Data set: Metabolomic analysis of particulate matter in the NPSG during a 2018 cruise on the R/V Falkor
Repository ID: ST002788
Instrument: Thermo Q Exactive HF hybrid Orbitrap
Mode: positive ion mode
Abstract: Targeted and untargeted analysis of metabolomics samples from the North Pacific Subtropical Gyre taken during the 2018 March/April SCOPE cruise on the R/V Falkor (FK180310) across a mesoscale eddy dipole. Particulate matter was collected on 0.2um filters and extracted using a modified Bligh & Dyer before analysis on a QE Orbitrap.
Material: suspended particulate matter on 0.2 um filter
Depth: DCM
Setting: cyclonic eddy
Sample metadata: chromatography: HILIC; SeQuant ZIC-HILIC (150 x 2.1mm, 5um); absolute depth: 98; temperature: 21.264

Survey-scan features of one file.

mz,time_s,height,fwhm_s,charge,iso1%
165.067,586,9.0e5,203,1,10
126.022,587,3.2e5,19,-,-
209.048,591,3.2e5,17,-,-
152.071,598,5.5e5,429,-,-
100.076,598,4.5e5,634,-,-
130.050,598,7.3e5,15,-,-
139.076,598,3.4e5,549,-,-
147.077,599,1.2e6,15,1,5
95.086,599,4.4e5,589,-,-
312.041,600,1.1e6,69,1,5
353.937,600,6.4e5,319,-,-
234.097,600,4.5e5,16,1,9
309.041,600,4.2e5,159,-,-
355.935,600,2.8e5,132,-,-
111.081,601,6.4e5,583,-,-
137.096,601,2.9e5,516,-,-
372.191,605,9.0e5,13,-,-
377.146,605,3.8e5,12,-,-
171.113,609,3.9e5,212,-,-
87.092,609,2.9e5,134,-,-
62.061,611,5.8e6,75,-,-
104.071,613,1.1e6,38,1,5
142.052,635,3.9e5,204,-,-
353.056,639,5.6e5,33,-,-
97.065,648,7.7e5,582,-,-
84.045,650,4.2e5,15,-,-
148.061,651,2.7e6,15,1,5
130.050,651,5.6e5,15,-,-
372.191,657,7.5e5,10,-,-
82.014,658,1.1e6,204,-,-
198.040,677,3.4e5,100,-,-
122.007,685,3.8e5,198,-,-
166.046,701,5.0e5,206,-,-
100.025,758,9.7e5,203,1,14
97.992,766,1.5e6,204,-,-
139.018,770,1.7e6,203,-,-
296.046,779,1.1e6,187,-,-
227.128,792,3.8e5,365,-,-
250.018,793,6.9e5,24,-,-
282.279,793,3.9e5,261,-,-
133.028,794,1.7e7,29,-,-
248.022,794,7.8e6,24,-,-
593.004,794,2.7e6,19,1,10
137.983,794,5.2e5,43,-,-
223.977,794,3.6e5,79,-,-
707.998,795,1.9e6,18,1,16
366.910,795,7.9e5,32,-,-
368.943,795,6.3e5,24,1,14
582.917,795,6.0e5,26,1,16
352.929,795,4.4e5,35,-,-
448.900,795,3.3e5,25,-,-
252.977,795,3.1e5,38,-,-
465.926,796,4.8e6,29,1,17
363.016,796,3.3e6,22,-,-
276.965,796,2.7e6,44,1,15
478.010,796,2.6e6,21,-,-
230.995,796,2.1e6,23,-,-
350.932,796,1.8e6,34,-,-
695.915,796,1.4e6,23,1,20
292.942,796,9.4e5,40,-,-
822.992,796,8.7e5,18,-,-
135.024,796,8.2e5,25,-,-
218.975,796,7.5e5,60,-,-
294.975,796,5.9e5,31,1,15
481.904,796,5.6e5,26,-,-
365.011,796,4.2e5,21,-,-
596.898,796,3.5e5,22,-,-
293.991,796,3.1e5,31,1,15
765.495,796,2.9e5,13,-,-
575.978,796,2.9e5,17,-,-
252.965,796,2.9e5,30,-,-
391.959,797,2.7e6,31,1,17
94.046,797,1.9e6,670,-,-
221.008,797,1.3e6,55,-,-
260.002,797,7.8e5,56,-,-
246.021,797,7.1e5,55,-,-
595.000,797,5.5e5,21,1,6
480.005,797,4.7e5,21,-,-
367.959,797,3.9e5,24,-,-
333.969,797,3.6e5,34,-,-
494.869,797,3.4e5,42,-,-
250.988,798,1.5e7,78,-,-
212.095,798,1.7e6,72,-,-
580.920,798,1.6e6,25,1,19
810.908,798,5.6e5,21,1,23
278.962,798,5.6e5,44,-,-
95.044,798,3.0e5,313,-,-
351.933,798,2.8e5,33,-,-
244.024,801,4.2e6,58,1,14
144.982,801,2.2e6,629,-,-
265.004,801,1.3e6,67,1,4
317.991,801,1.1e6,38,1,18
146.981,801,1.0e6,638,-,-
251.992,801,3.3e5,77,-,-
292.015,801,2.9e5,69,-,-
203.998,806,4.4e5,57,-,-
202.997,816,3.9e6,60,-,-
268.015,816,1.0e6,98,-,-
204.995,820,5.8e5,60,-,-
74.097,827,9.3e5,626,1,5
338.342,828,8.4e5,287,-,-
183.102,828,4.0e5,463,1,11
123.081,829,1.4e6,527,-,-
109.102,830,3.5e5,533,-,-
121.102,836,3.1e5,514,-,-
109.065,838,3.9e5,515,1,9
169.086,838,8.0e5,524,-,-
115.076,838,3.4e5,541,-,-
312.041,840,6.8e5,141,-,-
296.046,846,1.4e6,274,-,-
166.065,879,8.7e5,368,-,-
87.092,884,5.1e5,5,-,-
224.979,884,2.8e5,122,-,-
124.044,887,5.6e5,369,-,-
124.041,887,1.7e6,367,-,-
125.038,938,2.0e6,369,1,5
118.087,975,1.5e6,616,-,-
87.092,975,1.3e6,4,-,-
61.040,975,8.0e5,605,-,-
128.954,975,4.6e5,4,-,-
101.072,975,3.7e5,4,-,-
89.072,975,3.7e5,4,-,-
103.087,975,3.6e5,4,-,-
88.076,975,3.1e5,402,-,-
111.092,975,2.9e5,4,-,-
75.056,975,2.8e5,4,-,-
143.049,1006,4.4e5,364,-,-
142.052,1006,3.6e5,367,-,-
82.014,1007,9.5e5,361,-,-
175.119,1009,3.4e5,45,-,-
197.009,1016,3.5e5,299,-,-
139.018,1033,2.2e6,356,1,5
181.031,1034,7.2e5,320,-,-
87.092,1046,8.1e5,4,-,-
128.954,1046,2.9e5,4,-,-
166.046,1066,4.9e5,365,1,15
155.982,1074,2.9e5,285,-,-
100.025,1088,1.2e6,353,-,-
97.992,1089,2.2e6,355,-,-
141.051,1098,2.8e6,369,-,-
151.035,1132,2.8e5,349,-,-
87.092,1143,7.0e5,4,-,-
96.958,1179,5.1e5,28,-,-
122.007,1180,2.0e6,24,1,13
136.950,1181,4.0e5,34,-,-
121.973,1181,2.8e5,32,-,-
137.984,1182,4.2e5,30,-,-
272.970,1184,5.0e5,58,-,-
186.944,1185,4.2e6,49,-,-
120.973,1185,2.2e6,37,-,-
162.929,1185,7.6e5,41,-,-
228.934,1185,4.6e5,49,-,-
122.970,1185,3.3e5,29,-,-
202.922,1185,1.4e6,49,-,-
203.956,1186,3.0e5,34,-,-
226.937,1187,3.0e6,58,-,-
61.040,1187,7.8e5,53,-,-
268.894,1193,1.1e6,54,-,-
292.908,1194,3.2e6,63,1,15
188.942,1194,6.2e5,48,-,-
187.945,1194,5.4e5,50,-,-
359.881,1194,3.3e5,30,-,-
118.087,1195,1.1e6,51,-,-
360.877,1195,4.1e5,47,-,-
129.333,1196,3.2e5,9,-,-
308.886,1197,6.8e5,49,-,-
358.880,1200,2.2e6,60,-,-
464.845,1201,1.3e6,67,-,-
294.906,1201,4.6e5,43,-,-
414.850,1201,3.3e5,56,-,-
94.046,1202,1.3e6,11,1,7
252.917,1202,3.5e5,33,-,-
398.873,1203,1.2e6,67,-,-
227.937,1203,4.2e5,37,-,-
374.858,1204,5.7e5,61,-,-
72.081,1206,3.5e5,5,-,-
129.031,1206,3.2e5,13,-,-
130.958,1207,1.9e6,24,-,-
294.952,1207,2.8e5,40,-,-
62.061,1208,1.7e6,8,-,-
332.901,1208,4.7e5,62,1,15
676.774,1211,3.1e5,47,-,-
625.800,1214,2.9e5,15,-,-
62.061,1215,1.5e6,9,-,-
78.956,1215,3.6e5,9,-,-
570.811,1219,5.8e5,47,-,-
106.972,1224,3.2e5,13,-,-
755.818,1230,3.0e5,6,-,-
94.046,1232,1.2e6,33,-,-
82.538,1237,3.3e5,4,-,-
102.034,1237,3.4e5,11,-,-
123.041,1239,1.4e6,52,-,-
94.046,1240,1.5e6,6,-,-
62.061,1240,1.4e6,26,-,-
517.866,1241,3.9e5,32,-,-
224.913,1241,3.2e5,34,-,-
613.340,1248,3.4e5,34,-,-
104.009,1250,5.0e5,54,-,-
779.834,1250,3.9e5,48,-,-
497.856,1252,6.8e5,41,-,-
